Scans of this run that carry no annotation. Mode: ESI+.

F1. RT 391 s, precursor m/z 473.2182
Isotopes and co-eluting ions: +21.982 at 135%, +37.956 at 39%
| m/z | rel. int. |
|---|---|
| 253.101 | 100 |
| 270.131 | 78 |
| 252.116 | 27 |
| 429.171 | 25 |
| 126.060 | 22 |
| 122.076 | 22 |
| 156.078 | 20 |
| 300.124 | 16 |
| 225.106 | 12 |
| 236.074 | 12 |

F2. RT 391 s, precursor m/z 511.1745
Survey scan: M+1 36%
| m/z | rel. int. |
|---|---|
| 511.182 | 100 |
| 374.115 | 40 |
| 129.108 | 13 |
| 177.040 | 13 |
| 253.101 | 13 |
| 291.065 | 13 |
| 312.068 | 13 |
| 473.259 | 13 |
| 86.096 | 7 |
| 100.873 | 7 |

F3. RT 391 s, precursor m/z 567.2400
| m/z | rel. int. |
|---|---|
| 567.248 | 100 |
| 511.201 | 12 |
| 308.113 | 8 |
| 310.201 | 8 |
| 352.070 | 8 |
| 70.061 | 4 |
| 213.016 | 4 |
| 243.048 | 4 |
| 245.065 | 4 |
| 306.074 | 4 |

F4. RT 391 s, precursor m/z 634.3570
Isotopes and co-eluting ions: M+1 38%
| m/z | rel. int. |
|---|---|
| 634.357 | 100 |
| 567.245 | 7 |
| 382.196 | 3 |
| 386.179 | 3 |
| 74.070 | 1 |
| 137.828 | 1 |
| 193.041 | 1 |
| 198.092 | 1 |
| 199.050 | 1 |
| 207.089 | 1 |

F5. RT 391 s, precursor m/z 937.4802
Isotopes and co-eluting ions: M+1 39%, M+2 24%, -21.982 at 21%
| m/z | rel. int. |
|---|---|
| 937.475 | 100 |
| 634.364 | 41 |
| 52.063 | 2 |
| 107.142 | 2 |
| 177.811 | 2 |
| 194.996 | 2 |
| 267.702 | 2 |
| 329.038 | 2 |
| 330.092 | 2 |
| 437.024 | 2 |

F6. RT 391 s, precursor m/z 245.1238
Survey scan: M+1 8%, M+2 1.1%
| m/z | rel. int. |
|---|---|
| 70.068 | 100 |

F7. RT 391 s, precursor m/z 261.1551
| m/z | rel. int. |
|---|---|
| 70.067 | 100 |
| 215.148 | 17 |
| 261.153 | 13 |
| 58.067 | 3 |
| 186.989 | 3 |
| 84.049 | 2 |
| 98.983 | 2 |
| 173.995 | 2 |

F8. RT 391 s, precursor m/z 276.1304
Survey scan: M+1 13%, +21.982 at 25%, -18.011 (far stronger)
| m/z | rel. int. |
|---|---|
| 44.050 | 100 |
| 84.047 | 73 |
| 130.051 | 28 |
| 60.059 | 17 |
| 70.068 | 17 |
| 102.056 | 17 |
| 146.088 | 17 |
| 155.089 | 17 |
| 156.074 | 17 |
| 158.089 | 17 |

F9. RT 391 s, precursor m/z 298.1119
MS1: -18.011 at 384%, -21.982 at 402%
| m/z | rel. int. |
|---|---|
| 136.064 | 100 |
| 193.115 | 100 |
| 110.078 | 75 |
| 253.088 | 75 |
| 61.014 | 50 |
| 84.049 | 50 |
| 98.025 | 50 |
| 98.978 | 50 |
| 156.078 | 50 |
| 298.111 | 50 |

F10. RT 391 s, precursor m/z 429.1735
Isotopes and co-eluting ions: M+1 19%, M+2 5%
| m/z | rel. int. |
|---|---|
| 122.076 | 100 |
| 429.174 | 80 |
| 300.126 | 44 |
| 156.065 | 41 |
| 179.054 | 11 |
| 308.106 | 10 |
| 412.148 | 5 |
| 213.091 | 4 |
| 81.045 | 3 |
| 199.078 | 3 |

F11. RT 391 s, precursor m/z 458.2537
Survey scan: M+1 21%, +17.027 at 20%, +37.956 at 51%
| m/z | rel. int. |
|---|---|
| 458.255 | 100 |
| 122.074 | 50 |
| 429.165 | 45 |
| 300.121 | 32 |
| 343.190 | 21 |
| 197.114 | 17 |
| 244.177 | 17 |
| 361.186 | 17 |
| 156.065 | 13 |
| 315.189 | 13 |

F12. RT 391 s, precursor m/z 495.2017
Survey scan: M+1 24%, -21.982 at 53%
| m/z | rel. int. |
|---|---|
| 495.202 | 100 |
| 358.135 | 34 |
| 275.078 | 9 |
| 375.154 | 9 |
| 245.120 | 8 |
| 70.068 | 6 |
| 238.095 | 6 |
| 123.062 | 4 |
| 197.112 | 4 |
| 226.083 | 4 |

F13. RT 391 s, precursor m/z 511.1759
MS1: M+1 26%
| m/z | rel. int. |
|---|---|
| 511.182 | 100 |
| 358.137 | 30 |
| 374.104 | 30 |
| 495.209 | 30 |
| 70.068 | 20 |
| 195.081 | 20 |
| 391.122 | 20 |
| 418.113 | 20 |
| 58.962 | 10 |
| 79.097 | 10 |

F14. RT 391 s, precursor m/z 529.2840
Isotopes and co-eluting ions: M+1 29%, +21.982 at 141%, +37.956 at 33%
| m/z | rel. int. |
|---|---|
| 316.168 | 100 |
| 169.103 | 32 |
| 387.205 | 19 |
| 70.067 | 15 |
| 374.044 | 11 |
| 382.221 | 11 |
| 115.091 | 8 |
| 141.111 | 8 |
| 143.081 | 8 |
| 214.131 | 8 |

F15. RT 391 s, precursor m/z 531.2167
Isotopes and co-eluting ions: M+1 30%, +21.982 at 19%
| m/z | rel. int. |
|---|---|
| 327.134 | 100 |
| 316.168 | 6 |
| 401.034 | 6 |
| 187.085 | 4 |
| 262.103 | 4 |
| 318.175 | 4 |
| 345.138 | 4 |
| 384.003 | 4 |
| 385.194 | 4 |
| 387.207 | 4 |

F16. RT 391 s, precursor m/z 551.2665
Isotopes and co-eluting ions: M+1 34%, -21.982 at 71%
| m/z | rel. int. |
|---|---|
| 551.266 | 100 |
| 327.142 | 7 |
| 422.223 | 4 |
| 112.053 | 3 |
| 374.066 | 3 |
| 376.211 | 3 |
| 404.212 | 3 |
| 531.205 | 3 |
| 549.538 | 3 |
| 148.070 | 1 |

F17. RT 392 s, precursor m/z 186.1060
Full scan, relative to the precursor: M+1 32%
| m/z | rel. int. |
|---|---|
| 81.048 | 100 |
| 123.073 | 100 |
| 84.998 | 40 |
| 86.099 | 40 |
| 93.061 | 40 |
| 124.059 | 40 |
| 151.066 | 40 |
| 43.031 | 20 |
| 69.067 | 20 |
| 72.026 | 20 |

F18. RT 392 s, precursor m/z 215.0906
| m/z | rel. int. |
|---|---|
| 123.084 | 100 |
| 122.074 | 65 |
| 84.044 | 62 |
| 70.068 | 33 |
| 154.046 | 25 |
| 195.073 | 25 |
| 81.043 | 20 |
| 98.064 | 15 |
| 98.975 | 15 |
| 108.046 | 15 |

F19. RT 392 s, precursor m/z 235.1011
| m/z | rel. int. |
|---|---|
| 151.865 | 100 |
| 60.045 | 80 |
| 84.047 | 64 |
| 179.878 | 64 |
| 86.100 | 32 |
| 102.058 | 32 |
| 130.051 | 32 |
| 152.869 | 32 |
| 174.094 | 32 |
| 207.886 | 32 |

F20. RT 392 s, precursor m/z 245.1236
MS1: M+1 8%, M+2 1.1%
| m/z | rel. int. |
|---|---|
| 70.068 | 100 |

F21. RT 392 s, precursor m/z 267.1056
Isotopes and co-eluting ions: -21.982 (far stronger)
| m/z | rel. int. |
|---|---|
| 70.067 | 100 |
| 122.076 | 4 |
| 148.065 | 2 |
| 170.047 | 2 |
| 245.120 | 2 |

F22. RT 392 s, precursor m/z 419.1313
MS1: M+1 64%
| m/z | rel. int. |
|---|---|
| 122.071 | 100 |
| 298.065 | 45 |
| 129.104 | 30 |
| 149.031 | 30 |
| 70.070 | 15 |
| 71.093 | 15 |
| 71.919 | 15 |
| 85.103 | 15 |
| 103.044 | 15 |
| 126.049 | 15 |

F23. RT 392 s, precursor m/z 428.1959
| m/z | rel. int. |
|---|---|
| 184.083 | 100 |
| 136.067 | 27 |
| 70.068 | 14 |
| 86.099 | 14 |
| 313.181 | 14 |
| 330.069 | 14 |
| 368.040 | 14 |
| 81.035 | 7 |
| 121.044 | 7 |
| 125.008 | 7 |

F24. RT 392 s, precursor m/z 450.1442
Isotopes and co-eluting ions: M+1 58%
| m/z | rel. int. |
|---|---|
| 344.037 | 100 |
| 368.032 | 100 |
| 126.019 | 67 |
| 136.065 | 67 |
| 184.081 | 67 |
| 330.089 | 67 |
| 352.075 | 67 |
| 390.017 | 67 |
| 428.248 | 67 |
| 70.070 | 33 |

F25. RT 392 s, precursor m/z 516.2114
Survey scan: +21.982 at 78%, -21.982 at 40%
| m/z | rel. int. |
|---|---|
| 516.212 | 100 |
| 129.106 | 16 |
| 396.166 | 16 |
| 415.164 | 16 |
| 103.087 | 8 |
| 117.091 | 8 |
| 138.926 | 8 |
| 141.111 | 8 |
| 180.106 | 8 |
| 181.090 | 8 |

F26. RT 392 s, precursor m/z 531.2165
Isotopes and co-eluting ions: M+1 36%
| m/z | rel. int. |
|---|---|
| 327.129 | 100 |
| 531.211 | 22 |
| 345.140 | 10 |
| 187.083 | 8 |
| 243.054 | 8 |
| 385.034 | 5 |
| 385.183 | 5 |
| 401.031 | 5 |
| 516.215 | 5 |
| 62.091 | 3 |

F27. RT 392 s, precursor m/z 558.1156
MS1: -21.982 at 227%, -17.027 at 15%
| m/z | rel. int. |
|---|---|
| 558.124 | 100 |
| 327.131 | 27 |
| 458.081 | 18 |
| 180.097 | 7 |
| 181.094 | 7 |
| 314.040 | 7 |
| 455.078 | 7 |
| 501.087 | 7 |
| 514.288 | 7 |
| 531.218 | 7 |

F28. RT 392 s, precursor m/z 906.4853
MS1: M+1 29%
| m/z | rel. int. |
|---|---|
| 558.117 | 100 |
| 558.320 | 50 |
| 167.921 | 25 |
| 176.151 | 25 |
| 207.050 | 25 |
| 305.818 | 25 |
| 384.138 | 25 |
| 404.964 | 25 |
| 420.115 | 25 |
| 427.141 | 25 |

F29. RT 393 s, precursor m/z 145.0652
| m/z | rel. int. |
|---|---|
| 62.931 | 100 |
| 131.966 | 10 |
| 103.960 | 8 |

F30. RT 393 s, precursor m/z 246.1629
| m/z | rel. int. |
|---|---|
| 70.067 | 100 |
| 71.070 | 52 |
| 175.126 | 6 |
| 116.074 | 5 |
| 158.094 | 3 |
| 44.050 | 3 |
| 60.059 | 3 |
| 112.089 | 3 |

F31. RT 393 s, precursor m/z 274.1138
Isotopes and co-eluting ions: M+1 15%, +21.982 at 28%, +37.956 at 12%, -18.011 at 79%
| m/z | rel. int. |
|---|---|
| 99.059 | 100 |
| 84.044 | 53 |
| 70.067 | 22 |
| 104.111 | 20 |
| 130.053 | 18 |
| 153.072 | 17 |
| 71.073 | 14 |
| 145.062 | 14 |
| 102.055 | 11 |
| 127.054 | 8 |

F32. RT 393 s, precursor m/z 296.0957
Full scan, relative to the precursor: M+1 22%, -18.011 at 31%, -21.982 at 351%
| m/z | rel. int. |
|---|---|
| 46.067 | 100 |
| 84.047 | 72 |
| 104.108 | 72 |
| 149.031 | 54 |
| 130.055 | 36 |
| 136.039 | 36 |
| 150.062 | 36 |
| 153.069 | 36 |
| 195.006 | 36 |
| 57.068 | 18 |

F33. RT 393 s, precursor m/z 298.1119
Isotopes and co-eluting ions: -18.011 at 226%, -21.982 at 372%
| m/z | rel. int. |
|---|---|
| 136.069 | 100 |
| 193.109 | 100 |
| 239.133 | 75 |
| 298.116 | 75 |
| 103.078 | 50 |
| 123.056 | 50 |
| 151.053 | 50 |
| 152.034 | 50 |
| 178.103 | 50 |
| 192.974 | 50 |

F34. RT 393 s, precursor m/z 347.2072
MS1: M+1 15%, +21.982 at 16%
| m/z | rel. int. |
|---|---|
| 129.104 | 100 |
| 84.080 | 85 |
| 102.056 | 28 |
| 175.119 | 19 |
| 183.131 | 19 |
| 61.892 | 9 |
| 70.067 | 9 |
| 74.065 | 9 |
| 80.971 | 9 |
| 114.069 | 9 |

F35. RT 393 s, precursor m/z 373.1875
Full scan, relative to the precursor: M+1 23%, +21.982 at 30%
| m/z | rel. int. |
|---|---|
| 70.067 | 100 |
| 129.109 | 72 |
| 84.082 | 58 |
| 155.085 | 43 |
| 127.089 | 29 |
| 148.065 | 18 |
| 198.088 | 18 |
| 226.127 | 18 |
| 355.173 | 18 |
| 116.080 | 12 |

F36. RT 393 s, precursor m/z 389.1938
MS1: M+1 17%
| m/z | rel. int. |
|---|---|
| 389.193 | 100 |
| 175.126 | 99 |
| 158.096 | 42 |
| 70.067 | 39 |
| 273.131 | 33 |
| 88.041 | 27 |
| 215.074 | 15 |
| 255.119 | 15 |
| 112.090 | 13 |
| 60.058 | 10 |

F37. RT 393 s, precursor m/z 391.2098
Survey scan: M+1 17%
| m/z | rel. int. |
|---|---|
| 391.208 | 100 |
| 175.124 | 40 |
| 245.129 | 33 |
| 158.094 | 19 |
| 373.197 | 15 |
| 112.089 | 15 |
| 116.076 | 11 |
| 199.076 | 10 |
| 70.067 | 10 |
| 130.064 | 10 |

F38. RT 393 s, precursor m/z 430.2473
| m/z | rel. int. |
|---|---|
| 129.106 | 100 |
| 186.125 | 75 |
| 122.074 | 69 |
| 391.205 | 51 |
| 123.080 | 34 |
| 301.118 | 32 |
| 297.170 | 21 |
| 156.064 | 18 |
| 84.083 | 14 |
| 157.064 | 14 |

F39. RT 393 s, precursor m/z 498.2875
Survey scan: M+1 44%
| m/z | rel. int. |
|---|---|
| 498.288 | 100 |
| 286.157 | 44 |
| 430.167 | 33 |
| 201.133 | 20 |
| 401.231 | 20 |
| 70.065 | 13 |
| 119.015 | 13 |
| 213.126 | 13 |
| 352.054 | 13 |
| 365.018 | 13 |

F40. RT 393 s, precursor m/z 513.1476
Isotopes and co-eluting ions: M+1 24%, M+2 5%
| m/z | rel. int. |
|---|---|
| 184.077 | 100 |
| 360.076 | 35 |
| 264.054 | 35 |
| 250.094 | 19 |
| 206.066 | 15 |
| 378.089 | 11 |
| 454.080 | 11 |
| 136.067 | 8 |
| 367.081 | 8 |
| 439.047 | 8 |

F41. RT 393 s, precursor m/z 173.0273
| m/z | rel. int. |
|---|---|
| 70.069 | 100 |
| 55.055 | 40 |
| 56.969 | 20 |
| 69.033 | 20 |
| 82.050 | 20 |
| 83.051 | 20 |
| 108.998 | 20 |
| 112.024 | 20 |
| 129.159 | 20 |
| 51.896 | 17 |

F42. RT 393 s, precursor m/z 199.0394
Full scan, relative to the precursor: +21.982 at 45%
| m/z | rel. int. |
|---|---|
| 98.976 | 100 |
| 123.034 | 100 |
| 72.046 | 67 |
| 95.038 | 67 |
| 97.037 | 67 |
| 137.061 | 67 |
| 138.958 | 67 |
| 139.077 | 67 |
| 140.065 | 67 |
| 154.091 | 67 |

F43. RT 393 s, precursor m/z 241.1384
| m/z | rel. int. |
|---|---|
| 98.979 | 100 |
| 109.080 | 22 |
| 153.074 | 8 |
| 84.082 | 5 |
| 96.070 | 5 |
| 126.113 | 5 |
| 170.106 | 5 |
| 195.132 | 5 |
| 196.101 | 5 |
| 223.990 | 5 |

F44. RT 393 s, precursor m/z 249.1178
| m/z | rel. int. |
|---|---|
| 84.046 | 100 |
| 74.062 | 26 |
| 56.051 | 23 |
| 102.056 | 21 |
| 120.069 | 8 |
| 140.073 | 8 |
| 41.039 | 6 |
| 57.035 | 6 |
| 70.071 | 6 |
| 88.044 | 6 |

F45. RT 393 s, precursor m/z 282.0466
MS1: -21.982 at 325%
| m/z | rel. int. |
|---|---|
| 134.102 | 100 |
| 56.051 | 67 |
| 84.048 | 67 |
| 127.040 | 67 |
| 195.010 | 67 |
| 199.840 | 67 |
| 223.775 | 67 |
| 226.153 | 67 |
| 70.065 | 33 |
| 74.065 | 33 |

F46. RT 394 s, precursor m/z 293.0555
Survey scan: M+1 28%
| m/z | rel. int. |
|---|---|
| 101.027 | 100 |
| 76.038 | 50 |
| 85.043 | 50 |
| 110.075 | 50 |
| 129.997 | 50 |
| 152.045 | 50 |
| 53.036 | 25 |
| 56.051 | 25 |
| 65.011 | 25 |
| 70.069 | 25 |

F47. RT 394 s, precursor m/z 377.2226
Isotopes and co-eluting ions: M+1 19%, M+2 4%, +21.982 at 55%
| m/z | rel. int. |
|---|---|
| 74.063 | 100 |
| 129.106 | 76 |
| 248.171 | 59 |
| 175.124 | 55 |
| 130.088 | 49 |
| 147.119 | 49 |
| 282.153 | 45 |
| 84.086 | 37 |
| 203.106 | 28 |
| 333.201 | 24 |

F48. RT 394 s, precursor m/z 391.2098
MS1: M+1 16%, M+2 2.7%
| m/z | rel. int. |
|---|---|
| 391.208 | 100 |
| 175.124 | 40 |
| 245.129 | 32 |
| 158.098 | 25 |
| 130.063 | 20 |
| 373.200 | 19 |
| 60.045 | 15 |
| 199.078 | 13 |
| 116.074 | 11 |
| 70.065 | 10 |

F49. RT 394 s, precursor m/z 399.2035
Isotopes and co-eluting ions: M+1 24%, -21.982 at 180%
| m/z | rel. int. |
|---|---|
| 155.087 | 100 |
| 70.065 | 70 |
| 284.137 | 66 |
| 250.100 | 52 |
| 102.058 | 41 |
| 116.074 | 33 |
| 391.211 | 31 |
| 127.091 | 30 |
| 136.067 | 29 |
| 227.109 | 27 |

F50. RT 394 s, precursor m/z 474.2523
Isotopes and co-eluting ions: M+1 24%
| m/z | rel. int. |
|---|---|
| 129.108 | 100 |
| 74.061 | 60 |
| 230.156 | 42 |
| 155.091 | 31 |
| 250.098 | 31 |
| 263.153 | 31 |
| 284.144 | 31 |
| 323.186 | 31 |
| 70.069 | 21 |
| 115.088 | 21 |

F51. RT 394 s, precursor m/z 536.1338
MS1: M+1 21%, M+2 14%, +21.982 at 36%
| m/z | rel. int. |
|---|---|
| 281.068 | 100 |
| 260.084 | 95 |
| 415.092 | 68 |
| 333.081 | 63 |
| 358.071 | 61 |
| 258.066 | 60 |
| 433.099 | 38 |
| 147.068 | 30 |
| 461.103 | 30 |
| 474.238 | 30 |

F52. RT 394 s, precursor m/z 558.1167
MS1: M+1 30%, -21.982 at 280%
| m/z | rel. int. |
|---|---|
| 558.114 | 100 |
| 458.099 | 32 |
| 180.099 | 21 |
| 181.098 | 11 |
| 401.074 | 11 |
| 415.095 | 11 |
| 501.106 | 11 |
| 536.293 | 11 |
| 110.137 | 5 |
| 120.053 | 5 |

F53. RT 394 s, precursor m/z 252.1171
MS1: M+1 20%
| m/z | rel. int. |
|---|---|
| 85.054 | 100 |
| 86.064 | 100 |
| 96.044 | 100 |
| 101.065 | 100 |
| 104.109 | 100 |
| 106.051 | 100 |
| 114.054 | 100 |
| 131.053 | 100 |
| 206.115 | 100 |
| 57.035 | 50 |

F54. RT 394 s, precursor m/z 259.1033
| m/z | rel. int. |
|---|---|
| 105.113 | 100 |
| 104.109 | 65 |
| 125.003 | 57 |
| 185.082 | 20 |
| 87.101 | 16 |
| 86.099 | 13 |
| 184.083 | 13 |
| 60.083 | 10 |
| 172.006 | 10 |
| 56.050 | 7 |

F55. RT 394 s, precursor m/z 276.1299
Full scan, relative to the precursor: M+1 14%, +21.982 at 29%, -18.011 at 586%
| m/z | rel. int. |
|---|---|
| 84.047 | 100 |
| 130.051 | 49 |
| 83.062 | 22 |
| 44.051 | 12 |
| 101.073 | 12 |
| 102.058 | 12 |
| 258.111 | 12 |
| 148.072 | 10 |
| 74.059 | 7 |
| 146.086 | 7 |

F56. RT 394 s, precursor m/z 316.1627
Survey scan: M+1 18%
| m/z | rel. int. |
|---|---|
| 70.067 | 100 |
| 141.106 | 23 |
| 148.068 | 5 |
| 169.107 | 4 |
| 44.050 | 2 |
| 60.082 | 2 |
| 84.047 | 2 |
| 130.056 | 2 |
| 184.064 | 2 |
| 219.107 | 2 |

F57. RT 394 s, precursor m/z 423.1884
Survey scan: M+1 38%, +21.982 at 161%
| m/z | rel. int. |
|---|---|
| 126.060 | 100 |
| 204.088 | 80 |
| 70.069 | 60 |
| 203.073 | 60 |
| 84.048 | 40 |
| 140.037 | 40 |
| 141.110 | 40 |
| 141.966 | 40 |
| 220.101 | 40 |
| 81.033 | 20 |

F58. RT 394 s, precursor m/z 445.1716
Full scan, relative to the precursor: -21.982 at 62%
| m/z | rel. int. |
|---|---|
| 445.170 | 100 |
| 129.106 | 30 |
| 243.100 | 24 |
| 130.104 | 18 |
| 325.124 | 18 |
| 123.058 | 12 |
| 312.192 | 12 |
| 358.132 | 12 |
| 401.242 | 12 |
| 432.868 | 12 |

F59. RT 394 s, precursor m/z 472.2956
| m/z | rel. int. |
|---|---|
| 472.296 | 100 |
| 262.148 | 80 |
| 326.184 | 51 |
| 183.152 | 44 |
| 244.140 | 25 |
| 129.109 | 24 |
| 226.123 | 18 |
| 375.230 | 18 |
| 70.067 | 15 |
| 147.112 | 11 |

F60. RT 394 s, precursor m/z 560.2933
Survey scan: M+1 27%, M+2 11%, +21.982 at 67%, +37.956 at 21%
| m/z | rel. int. |
|---|---|
| 560.288 | 100 |
| 136.062 | 38 |
| 472.303 | 30 |
| 314.159 | 23 |
| 348.086 | 23 |
| 357.191 | 23 |
| 396.202 | 23 |
| 144.828 | 15 |
| 186.096 | 15 |
| 203.118 | 15 |

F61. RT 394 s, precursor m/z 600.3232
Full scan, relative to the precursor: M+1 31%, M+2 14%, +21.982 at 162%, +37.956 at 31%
| m/z | rel. int. |
|---|---|
| 316.165 | 100 |
| 600.325 | 34 |
| 214.127 | 33 |
| 169.101 | 25 |
| 285.176 | 20 |
| 387.213 | 16 |
| 257.171 | 12 |
| 560.301 | 12 |
| 292.018 | 8 |
| 311.185 | 8 |

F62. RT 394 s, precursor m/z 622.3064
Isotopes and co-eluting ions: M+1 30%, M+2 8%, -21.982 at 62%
| m/z | rel. int. |
|---|---|
| 622.312 | 100 |
| 493.253 | 5 |
| 316.170 | 2 |
| 600.273 | 2 |
| 600.380 | 2 |
| 620.400 | 2 |
| 76.948 | 1 |
| 126.058 | 1 |
| 135.036 | 1 |
| 169.070 | 1 |

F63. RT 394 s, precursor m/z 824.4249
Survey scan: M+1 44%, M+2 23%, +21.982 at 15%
| m/z | rel. int. |
|---|---|
| 824.429 | 100 |
| 622.302 | 29 |
| 317.168 | 7 |
| 56.902 | 3 |
| 85.975 | 3 |
| 134.037 | 3 |
| 143.095 | 3 |
| 148.119 | 3 |
| 221.021 | 3 |
| 263.139 | 3 |

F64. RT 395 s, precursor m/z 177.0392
| m/z | rel. int. |
|---|---|
| 71.069 | 100 |
| 70.068 | 51 |
| 74.027 | 25 |
| 85.042 | 21 |
| 114.080 | 17 |
| 56.050 | 13 |
| 44.060 | 8 |
| 68.051 | 8 |
| 88.042 | 8 |
| 134.107 | 8 |

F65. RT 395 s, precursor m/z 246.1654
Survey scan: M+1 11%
| m/z | rel. int. |
|---|---|
| 70.066 | 100 |
| 116.074 | 24 |
| 175.128 | 16 |
| 71.071 | 14 |
| 60.059 | 14 |
| 112.089 | 10 |
| 170.086 | 10 |
| 158.095 | 10 |
| 44.050 | 7 |
| 98.063 | 6 |

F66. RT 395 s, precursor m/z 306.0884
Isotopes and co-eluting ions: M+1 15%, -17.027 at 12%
| m/z | rel. int. |
|---|---|
| 74.061 | 100 |
| 130.053 | 66 |
| 84.044 | 43 |
| 177.034 | 41 |
| 131.047 | 36 |
| 85.041 | 23 |
| 76.041 | 18 |
| 159.080 | 15 |
| 113.036 | 13 |
| 160.011 | 13 |

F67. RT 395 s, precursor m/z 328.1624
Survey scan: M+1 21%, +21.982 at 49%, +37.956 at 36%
| m/z | rel. int. |
|---|---|
| 70.068 | 100 |
| 110.075 | 39 |
| 116.076 | 39 |
| 74.061 | 32 |
| 177.036 | 32 |
| 185.101 | 32 |
| 98.986 | 24 |
| 125.074 | 24 |
| 130.058 | 24 |
| 156.078 | 24 |

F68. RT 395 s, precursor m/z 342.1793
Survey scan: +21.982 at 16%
| m/z | rel. int. |
|---|---|
| 70.066 | 100 |
| 199.114 | 56 |
| 227.109 | 42 |
| 116.074 | 29 |
| 245.123 | 21 |
| 97.033 | 13 |
| 147.080 | 8 |
| 181.104 | 8 |
| 46.069 | 4 |
| 81.035 | 4 |

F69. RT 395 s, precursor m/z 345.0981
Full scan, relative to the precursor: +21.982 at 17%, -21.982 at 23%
| m/z | rel. int. |
|---|---|
| 310.063 | 100 |
| 345.099 | 70 |
| 199.024 | 56 |
| 300.070 | 35 |
| 81.033 | 28 |
| 253.038 | 28 |
| 283.039 | 28 |
| 251.071 | 21 |
| 296.105 | 21 |
| 328.075 | 21 |

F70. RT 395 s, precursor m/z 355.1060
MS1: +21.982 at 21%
| m/z | rel. int. |
|---|---|
| 124.012 | 100 |
| 209.035 | 48 |
| 217.036 | 48 |
| 123.025 | 39 |
| 263.041 | 39 |
| 130.053 | 29 |
| 211.084 | 29 |
| 310.060 | 29 |
| 84.050 | 19 |
| 129.104 | 19 |

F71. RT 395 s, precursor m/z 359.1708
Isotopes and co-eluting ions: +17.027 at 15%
| m/z | rel. int. |
|---|---|
| 70.066 | 100 |
| 155.089 | 32 |
| 127.091 | 15 |
| 134.050 | 11 |
| 101.073 | 8 |
| 116.071 | 8 |
| 129.073 | 8 |
| 141.105 | 8 |
| 154.091 | 8 |
| 159.080 | 8 |

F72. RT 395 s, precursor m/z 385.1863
| m/z | rel. int. |
|---|---|
| 134.031 | 100 |
| 136.067 | 92 |
| 270.122 | 62 |
| 70.068 | 55 |
| 116.073 | 35 |
| 298.109 | 30 |
| 88.025 | 21 |
| 155.082 | 16 |
| 198.121 | 16 |
| 252.107 | 16 |

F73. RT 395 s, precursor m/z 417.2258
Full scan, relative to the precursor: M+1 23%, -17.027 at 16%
| m/z | rel. int. |
|---|---|
| 417.220 | 100 |
| 175.124 | 42 |
| 102.059 | 13 |
| 158.098 | 13 |
| 287.137 | 13 |
| 399.216 | 13 |
| 112.091 | 10 |
| 116.076 | 10 |
| 269.139 | 10 |
| 60.056 | 6 |

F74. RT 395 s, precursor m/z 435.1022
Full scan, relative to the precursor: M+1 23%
| m/z | rel. int. |
|---|---|
| 435.099 | 100 |
| 348.063 | 37 |
| 417.228 | 30 |
| 330.064 | 22 |
| 390.092 | 22 |
| 70.068 | 15 |
| 252.136 | 15 |
| 374.055 | 15 |
| 42.020 | 7 |
| 86.098 | 7 |

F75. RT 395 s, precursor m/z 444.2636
| m/z | rel. int. |
|---|---|
| 129.108 | 100 |
| 329.201 | 16 |
| 444.269 | 16 |
| 84.080 | 12 |
| 200.146 | 12 |
| 311.182 | 12 |
| 182.087 | 8 |
| 183.085 | 8 |
| 216.141 | 8 |
| 230.152 | 8 |

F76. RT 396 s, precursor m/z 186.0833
| m/z | rel. int. |
|---|---|
| 70.067 | 100 |
| 85.008 | 100 |
| 95.064 | 100 |
| 106.070 | 100 |
| 127.007 | 100 |
| 55.057 | 50 |
| 63.986 | 50 |
| 68.003 | 50 |
| 83.004 | 50 |
| 84.060 | 50 |

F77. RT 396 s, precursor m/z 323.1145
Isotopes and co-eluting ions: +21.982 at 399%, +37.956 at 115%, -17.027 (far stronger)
| m/z | rel. int. |
|---|---|
| 177.039 | 100 |
| 130.053 | 56 |
| 131.049 | 34 |
| 181.069 | 19 |
| 81.038 | 15 |
| 85.042 | 15 |
| 288.076 | 13 |
| 231.048 | 12 |
| 92.018 | 11 |
| 160.014 | 11 |

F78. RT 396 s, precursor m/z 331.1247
| m/z | rel. int. |
|---|---|
| 226.079 | 100 |
| 331.126 | 89 |
| 128.033 | 82 |
| 286.099 | 45 |
| 177.039 | 24 |
| 130.053 | 21 |
| 70.067 | 14 |
| 98.989 | 14 |
| 138.063 | 14 |
| 144.068 | 14 |

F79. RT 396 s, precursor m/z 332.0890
| m/z | rel. int. |
|---|---|
| 136.065 | 100 |
| 81.036 | 18 |
| 227.083 | 2 |

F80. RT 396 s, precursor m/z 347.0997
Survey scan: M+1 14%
| m/z | rel. int. |
|---|---|
| 136.070 | 100 |
| 70.067 | 40 |
| 84.048 | 40 |
| 98.989 | 40 |
| 129.107 | 40 |
| 130.050 | 40 |
| 156.067 | 40 |
| 175.119 | 40 |
| 199.020 | 40 |
| 201.020 | 40 |

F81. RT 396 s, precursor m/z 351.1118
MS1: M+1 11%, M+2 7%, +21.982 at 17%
| m/z | rel. int. |
|---|---|
| 119.030 | 100 |
| 76.023 | 52 |
| 162.029 | 47 |
| 179.053 | 45 |
| 84.046 | 33 |
| 204.050 | 29 |
| 222.065 | 19 |
| 205.035 | 17 |
| 130.055 | 13 |
| 177.038 | 11 |

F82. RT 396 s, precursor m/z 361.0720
| m/z | rel. int. |
|---|---|
| 215.121 | 100 |
| 119.028 | 61 |
| 70.067 | 46 |
| 112.090 | 46 |
| 115.090 | 46 |
| 122.078 | 46 |
| 130.087 | 46 |
| 162.027 | 46 |
| 222.067 | 46 |
| 304.161 | 46 |

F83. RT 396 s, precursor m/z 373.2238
| m/z | rel. int. |
|---|---|
| 129.104 | 100 |
| 84.082 | 29 |
| 70.067 | 13 |
| 328.070 | 12 |
| 116.076 | 11 |
| 244.045 | 10 |
| 240.144 | 8 |
| 279.074 | 8 |
| 198.091 | 7 |
| 251.070 | 7 |

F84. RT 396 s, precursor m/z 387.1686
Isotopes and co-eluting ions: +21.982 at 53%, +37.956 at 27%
| m/z | rel. int. |
|---|---|
| 184.077 | 100 |
| 86.099 | 7 |
| 70.065 | 5 |
| 84.082 | 4 |
| 125.005 | 4 |
| 129.107 | 4 |
| 169.103 | 4 |
| 346.054 | 4 |
| 116.077 | 3 |
| 123.064 | 3 |

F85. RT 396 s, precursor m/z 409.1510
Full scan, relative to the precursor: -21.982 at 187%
| m/z | rel. int. |
|---|---|
| 226.074 | 100 |
| 146.987 | 32 |
| 184.081 | 27 |
| 368.034 | 26 |
| 86.100 | 15 |
| 350.079 | 15 |
| 206.060 | 10 |
| 386.038 | 10 |
| 391.133 | 10 |
| 89.011 | 5 |

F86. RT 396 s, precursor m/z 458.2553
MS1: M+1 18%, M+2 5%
| m/z | rel. int. |
|---|---|
| 458.258 | 100 |
| 343.190 | 17 |
| 197.114 | 13 |
| 361.197 | 13 |
| 116.073 | 7 |
| 70.068 | 3 |
| 172.111 | 3 |
| 308.150 | 3 |
| 440.240 | 3 |
| 255.157 | 3 |

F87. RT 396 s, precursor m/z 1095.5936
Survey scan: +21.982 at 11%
| m/z | rel. int. |
|---|---|
| 1095.588 | 100 |
| 458.267 | 22 |
| 343.192 | 7 |
| 116.076 | 5 |
| 197.114 | 5 |
| 361.205 | 5 |
| 170.895 | 2 |
| 179.929 | 2 |
| 182.922 | 2 |
| 204.900 | 2 |

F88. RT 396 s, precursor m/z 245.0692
| m/z | rel. int. |
|---|---|
| 70.068 | 100 |
| 142.038 | 8 |
| 80.054 | 3 |
| 84.047 | 3 |
| 97.993 | 3 |

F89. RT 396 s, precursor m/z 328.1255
| m/z | rel. int. |
|---|---|
| 70.067 | 100 |
| 110.073 | 32 |
| 185.097 | 21 |
| 199.080 | 17 |
| 57.069 | 13 |
| 98.984 | 13 |
| 156.079 | 13 |
| 213.091 | 13 |
| 231.102 | 13 |
| 283.093 | 13 |

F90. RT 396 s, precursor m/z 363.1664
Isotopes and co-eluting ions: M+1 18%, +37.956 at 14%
| m/z | rel. int. |
|---|---|
| 102.057 | 100 |
| 129.068 | 68 |
| 187.079 | 68 |
| 217.094 | 63 |
| 84.048 | 50 |
| 159.077 | 50 |
| 44.051 | 38 |
| 101.073 | 38 |
| 106.054 | 38 |
| 40.960 | 25 |

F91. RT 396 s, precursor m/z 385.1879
| m/z | rel. int. |
|---|---|
| 134.029 | 100 |
| 70.069 | 59 |
| 136.065 | 53 |
| 270.122 | 44 |
| 298.111 | 31 |
| 116.074 | 23 |
| 88.021 | 17 |
| 155.084 | 17 |
| 231.110 | 17 |
| 127.089 | 11 |

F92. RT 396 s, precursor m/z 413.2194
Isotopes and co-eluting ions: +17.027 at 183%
| m/z | rel. int. |
|---|---|
| 70.068 | 100 |
| 136.080 | 100 |
| 227.109 | 100 |
| 134.034 | 67 |
| 141.110 | 67 |
| 159.827 | 67 |
| 184.079 | 67 |
| 192.114 | 67 |
| 193.113 | 67 |
| 217.100 | 67 |

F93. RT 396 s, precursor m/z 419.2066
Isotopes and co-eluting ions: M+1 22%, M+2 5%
| m/z | rel. int. |
|---|---|
| 419.205 | 100 |
| 175.124 | 24 |
| 158.096 | 17 |
| 273.131 | 16 |
| 401.206 | 16 |
| 116.073 | 10 |
| 70.068 | 8 |
| 115.092 | 8 |
| 227.071 | 8 |
| 130.101 | 6 |

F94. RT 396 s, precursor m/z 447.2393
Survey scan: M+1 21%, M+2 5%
| m/z | rel. int. |
|---|---|
| 447.233 | 100 |
| 175.124 | 20 |
| 269.132 | 9 |
| 287.146 | 8 |
| 429.226 | 6 |
| 102.056 | 6 |
| 255.108 | 5 |
| 158.094 | 4 |
| 116.073 | 4 |
| 403.210 | 3 |

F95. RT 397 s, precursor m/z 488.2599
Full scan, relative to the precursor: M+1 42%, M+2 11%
| m/z | rel. int. |
|---|---|
| 447.236 | 100 |
| 240.140 | 43 |
| 169.099 | 25 |
| 175.126 | 20 |
| 269.127 | 15 |
| 287.142 | 15 |
| 341.201 | 15 |
| 70.071 | 10 |
| 102.060 | 10 |
| 116.070 | 10 |

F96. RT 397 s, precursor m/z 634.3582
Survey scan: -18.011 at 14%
| m/z | rel. int. |
|---|---|
| 634.360 | 100 |
| 488.249 | 4 |
| 50.042 | 2 |
| 60.045 | 2 |
| 65.926 | 2 |
| 70.063 | 2 |
| 94.949 | 2 |
| 115.090 | 2 |
| 116.901 | 2 |
| 129.090 | 2 |

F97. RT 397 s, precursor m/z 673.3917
| m/z | rel. int. |
|---|---|
| 673.394 | 100 |
| 634.349 | 16 |
| 470.279 | 6 |
| 560.314 | 6 |
| 45.917 | 3 |
| 58.949 | 3 |
| 74.931 | 3 |
| 109.089 | 3 |
| 117.985 | 3 |
| 202.773 | 3 |

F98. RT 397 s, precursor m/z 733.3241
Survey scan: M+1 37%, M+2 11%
| m/z | rel. int. |
|---|---|
| 635.337 | 100 |
| 733.317 | 72 |
| 673.394 | 10 |
| 184.075 | 5 |
| 673.835 | 5 |
| 54.935 | 3 |
| 197.175 | 3 |
| 200.098 | 3 |
| 254.863 | 3 |
| 280.310 | 3 |

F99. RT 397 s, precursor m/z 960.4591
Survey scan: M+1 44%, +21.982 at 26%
| m/z | rel. int. |
|---|---|
| 507.287 | 100 |
| 657.259 | 42 |
| 960.449 | 37 |
| 304.198 | 32 |
| 669.355 | 25 |
| 204.094 | 22 |
| 366.158 | 8 |
| 292.119 | 6 |
| 635.355 | 6 |
| 186.079 | 5 |

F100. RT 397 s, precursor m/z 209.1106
| m/z | rel. int. |
|---|---|
| 56.051 | 100 |
| 110.067 | 100 |
| 146.849 | 100 |
| 152.086 | 100 |
| 194.157 | 100 |
| 42.943 | 86 |
| 87.107 | 86 |
| 89.067 | 86 |
| 135.841 | 86 |
| 135.951 | 86 |

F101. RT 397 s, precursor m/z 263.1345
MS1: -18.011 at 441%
| m/z | rel. int. |
|---|---|
| 84.084 | 100 |
| 60.046 | 53 |
| 176.128 | 40 |
| 61.049 | 26 |
| 70.069 | 26 |
| 71.070 | 26 |
| 72.081 | 26 |
| 99.057 | 26 |
| 101.024 | 26 |
| 117.074 | 26 |

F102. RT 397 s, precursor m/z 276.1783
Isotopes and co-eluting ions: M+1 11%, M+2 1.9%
| m/z | rel. int. |
|---|---|
| 70.067 | 100 |
| 175.124 | 23 |
| 112.087 | 18 |
| 60.057 | 12 |
| 276.174 | 10 |
| 158.094 | 9 |
| 115.090 | 7 |
| 116.074 | 5 |
| 259.155 | 5 |
| 44.050 | 4 |

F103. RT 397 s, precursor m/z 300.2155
| m/z | rel. int. |
|---|---|
| 70.067 | 100 |
| 203.105 | 34 |
| 112.093 | 28 |
| 241.167 | 28 |
| 58.069 | 11 |
| 84.084 | 11 |
| 98.062 | 11 |
| 175.124 | 11 |
| 214.960 | 11 |
| 265.231 | 11 |

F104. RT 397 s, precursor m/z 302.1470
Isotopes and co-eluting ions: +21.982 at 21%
| m/z | rel. int. |
|---|---|
| 70.068 | 100 |
| 127.089 | 30 |
| 141.108 | 5 |
| 171.084 | 5 |
| 187.068 | 5 |
| 199.115 | 5 |
| 245.129 | 5 |
| 76.039 | 3 |
| 84.047 | 3 |
| 116.074 | 3 |

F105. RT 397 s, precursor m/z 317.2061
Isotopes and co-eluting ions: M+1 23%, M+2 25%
| m/z | rel. int. |
|---|---|
| 147.085 | 100 |
| 70.068 | 24 |
| 115.092 | 24 |
| 203.161 | 24 |
| 71.068 | 12 |
| 112.092 | 12 |
| 116.077 | 12 |
| 119.090 | 12 |
| 158.100 | 12 |
| 175.132 | 12 |

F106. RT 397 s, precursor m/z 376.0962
| m/z | rel. int. |
|---|---|
| 255.056 | 100 |
| 124.942 | 67 |
| 130.091 | 67 |
| 164.098 | 67 |
| 223.031 | 67 |
| 246.120 | 67 |
| 263.093 | 67 |
| 316.215 | 67 |
| 44.964 | 33 |
| 58.963 | 33 |

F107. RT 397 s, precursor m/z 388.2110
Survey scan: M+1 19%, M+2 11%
| m/z | rel. int. |
|---|---|
| 388.211 | 100 |
| 129.058 | 66 |
| 175.126 | 20 |
| 255.119 | 16 |
| 289.167 | 16 |
| 70.069 | 12 |
| 71.087 | 12 |
| 101.062 | 12 |
| 111.050 | 12 |
| 158.091 | 12 |

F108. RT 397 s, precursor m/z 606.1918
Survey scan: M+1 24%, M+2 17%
| m/z | rel. int. |
|---|---|
| 606.185 | 100 |
| 502.119 | 17 |
| 55.058 | 11 |
| 171.082 | 11 |
| 258.064 | 11 |
| 427.109 | 11 |
| 498.058 | 11 |
| 589.131 | 11 |
| 101.059 | 6 |
| 119.902 | 6 |

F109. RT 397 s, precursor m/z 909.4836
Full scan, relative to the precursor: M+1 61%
| m/z | rel. int. |
|---|---|
| 909.484 | 100 |
| 649.134 | 9 |
| 514.052 | 5 |
| 666.402 | 5 |
| 111.017 | 4 |
| 222.092 | 4 |
| 348.089 | 4 |
| 104.079 | 2 |
| 105.980 | 2 |
| 149.828 | 2 |

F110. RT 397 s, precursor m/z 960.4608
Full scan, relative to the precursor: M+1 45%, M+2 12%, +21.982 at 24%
| m/z | rel. int. |
|---|---|
| 507.290 | 100 |
| 960.449 | 28 |
| 657.255 | 24 |
| 669.348 | 19 |
| 304.196 | 18 |
| 204.094 | 16 |
| 366.147 | 9 |
| 292.119 | 5 |
| 909.497 | 4 |
| 454.178 | 3 |

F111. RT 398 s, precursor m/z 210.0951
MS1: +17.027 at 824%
| m/z | rel. int. |
|---|---|
| 59.053 | 100 |
| 110.082 | 100 |
| 106.092 | 50 |
| 62.933 | 25 |
| 87.049 | 25 |
| 95.066 | 25 |
| 109.077 | 25 |
| 122.073 | 25 |
| 136.077 | 25 |
| 153.805 | 25 |

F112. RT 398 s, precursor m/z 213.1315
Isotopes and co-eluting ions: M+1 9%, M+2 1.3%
| m/z | rel. int. |
|---|---|
| 70.067 | 100 |
| 116.073 | 8 |

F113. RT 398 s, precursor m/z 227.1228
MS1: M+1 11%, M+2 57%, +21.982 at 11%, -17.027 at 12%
| m/z | rel. int. |
|---|---|
| 110.075 | 100 |
| 156.081 | 15 |
| 95.062 | 11 |
| 122.071 | 10 |
| 83.063 | 5 |
| 164.088 | 5 |
| 93.047 | 4 |
| 152.088 | 2 |

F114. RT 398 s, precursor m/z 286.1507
| m/z | rel. int. |
|---|---|
| 189.093 | 100 |
| 70.067 | 86 |
| 86.062 | 41 |
| 129.074 | 13 |
| 43.029 | 9 |
| 110.078 | 9 |
| 111.072 | 9 |
| 114.060 | 9 |
| 142.054 | 9 |
| 196.016 | 9 |

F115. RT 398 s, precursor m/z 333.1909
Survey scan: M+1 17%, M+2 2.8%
| m/z | rel. int. |
|---|---|
| 84.082 | 100 |
| 129.106 | 99 |
| 204.142 | 64 |
| 130.092 | 54 |
| 147.114 | 44 |
| 186.131 | 21 |
| 112.043 | 20 |
| 60.045 | 18 |
| 137.069 | 16 |
| 102.056 | 15 |

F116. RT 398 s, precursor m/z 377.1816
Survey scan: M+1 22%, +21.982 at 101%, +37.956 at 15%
| m/z | rel. int. |
|---|---|
| 74.062 | 100 |
| 129.106 | 69 |
| 119.084 | 44 |
| 204.144 | 38 |
| 122.073 | 30 |
| 130.092 | 30 |
| 175.128 | 30 |
| 299.102 | 30 |
| 84.087 | 23 |
| 195.087 | 23 |

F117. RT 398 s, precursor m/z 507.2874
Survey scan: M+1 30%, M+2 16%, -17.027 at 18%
| m/z | rel. int. |
|---|---|
| 126.058 | 100 |
| 159.118 | 87 |
| 186.081 | 87 |
| 187.120 | 69 |
| 204.098 | 69 |
| 343.977 | 35 |
| 67.066 | 17 |
| 70.069 | 17 |
| 72.087 | 17 |
| 84.047 | 17 |

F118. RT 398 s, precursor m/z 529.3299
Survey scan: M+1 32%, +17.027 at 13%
| m/z | rel. int. |
|---|---|
| 211.131 | 100 |
| 228.157 | 100 |
| 213.098 | 67 |
| 302.180 | 67 |
| 374.039 | 67 |
| 414.193 | 67 |
| 63.937 | 33 |
| 116.070 | 33 |
| 137.069 | 33 |
| 144.073 | 33 |

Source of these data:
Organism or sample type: Homo sapiens
Mass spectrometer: ABI Sciex 6600 TripleTOF
Preparation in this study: Cells extracted with acetonitrile:methanol:water 2:2:1 with labeled internal standards, homogenized, sonicated, dried, reconstituted in 50% acetonitrile; HILIC (BEH Amide) UPLC with TripleTOF 6600 IDA, positive mode.
Material: breast cancer cells
Strain: MCF-7
Genotype: YEATS5 knockdown
Sample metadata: chromatography: Reversed phase; ACQUITY UPLC BEH Amide (100 x 2.1mm,1.7um)
Study: Untargeted metabolomic profile in control and YEATS4 knockdown MCF-7 cells
